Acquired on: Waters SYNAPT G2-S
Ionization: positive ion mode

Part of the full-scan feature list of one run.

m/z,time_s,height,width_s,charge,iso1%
433.066,608,3.6e2,7,-,-
489.278,611,6.6e2,2,-,-
303.073,611,3.6e2,3,-,-
451.243,611,6.4e2,3,-,-
306.140,611,4.9e2,1,-,-
494.262,612,3.5e2,2,-,-
255.170,612,4.2e2,2,-,-
325.197,612,3.5e2,3,-,-
148.010,613,3.7e2,4,-,-
450.234,613,5.3e2,4,-,-
245.068,614,3.5e2,9,-,-
489.276,614,6.2e2,3,1,46
306.137,614,5.3e2,2,-,-
302.691,614,3.4e2,3,-,-
479.265,615,3.6e2,2,-,-
388.179,615,3.4e2,2,-,-
230.055,615,4.8e2,2,-,-
257.186,615,4.0e2,1,-,-
238.138,615,4.6e2,5,-,-
353.197,615,4.4e2,2,-,-
489.272,616,6.8e2,4,-,-
475.245,616,4.3e2,2,-,-
464.250,616,6.0e2,16,-,-
519.323,616,4.3e2,3,-,-
393.206,616,4.0e2,2,-,-
387.195,616,3.4e2,2,-,-
221.031,617,4.1e2,11,-,-
519.318,617,3.9e2,2,-,-
303.070,617,5.2e2,15,-,-
476.281,617,3.5e2,2,-,-
435.251,619,5.3e2,2,-,-
535.315,619,6.2e2,2,-,-
494.260,619,3.6e2,3,-,-
353.196,619,3.6e2,2,-,-
245.017,619,3.5e2,6,-,-
254.669,620,4.7e2,3,-,-
388.179,620,3.7e2,6,-,-
435.236,620,5.7e2,7,1,34
479.269,620,4.6e2,2,-,-
298.109,620,4.6e2,4,-,-
492.275,620,4.0e2,10,-,-
317.199,621,4.0e2,8,-,-
450.232,621,4.3e2,8,-,-
562.315,621,4.3e2,8,-,-
353.200,621,3.9e2,10,-,-
325.196,623,4.0e2,5,2,32
479.246,625,6.5e2,4,-,-
475.251,626,4.4e2,3,-,-
254.665,626,4.1e2,1,-,-
489.264,626,4.0e2,10,-,-
409.229,626,4.2e2,1,-,-
356.134,626,3.7e2,5,-,-
230.057,626,4.6e2,2,-,-
353.193,626,3.7e2,2,-,-
432.207,626,4.0e2,3,-,-
507.326,626,4.0e2,2,-,-
423.248,626,5.3e2,5,-,-
450.238,627,5.2e2,2,-,-
303.072,627,4.9e2,2,-,-
149.009,628,4.1e2,3,-,-
318.189,629,3.4e2,1,-,-
389.212,629,4.0e2,9,1,26
298.109,630,4.6e2,13,-,-
492.274,630,3.6e2,3,-,-
213.161,630,5.8e2,3,-,-
544.308,630,3.4e2,4,-,-
450.234,630,5.8e2,4,-,-
317.199,631,4.9e2,3,-,-
325.196,631,5.7e2,3,-,-
451.247,631,5.5e2,13,-,-
397.284,631,3.7e2,2,-,-
310.192,632,3.7e2,2,-,-
296.194,632,3.5e2,2,2,39
534.283,632,4.8e2,1,-,-
260.667,633,3.6e2,1,-,-
479.250,633,5.2e2,1,-,-
397.282,633,6.4e2,2,-,-
168.618,633,4.5e2,2,-,-
494.263,633,3.4e2,9,-,-
353.195,634,5.2e2,7,-,-
279.095,634,4.5e2,8,-,-
409.218,634,4.0e2,5,-,-
434.257,636,3.7e2,4,-,-
464.249,637,6.5e2,9,-,-
387.192,637,3.9e2,5,-,-
230.053,638,6.4e2,11,-,-
254.666,638,4.1e2,1,-,-
475.251,639,4.4e2,7,-,-
451.249,639,4.8e2,2,-,-
435.247,640,6.3e2,2,-,-
255.169,640,4.9e2,2,-,-
476.278,640,4.6e2,2,-,-
562.310,640,4.3e2,3,-,-
349.180,641,6.4e2,1,-,-
389.211,641,4.6e2,6,-,-
475.245,641,4.1e2,13,-,-
479.243,641,5.8e2,2,-,-
148.014,641,6.0e2,2,-,-
434.254,641,4.6e2,2,-,-
519.325,641,3.7e2,10,-,-
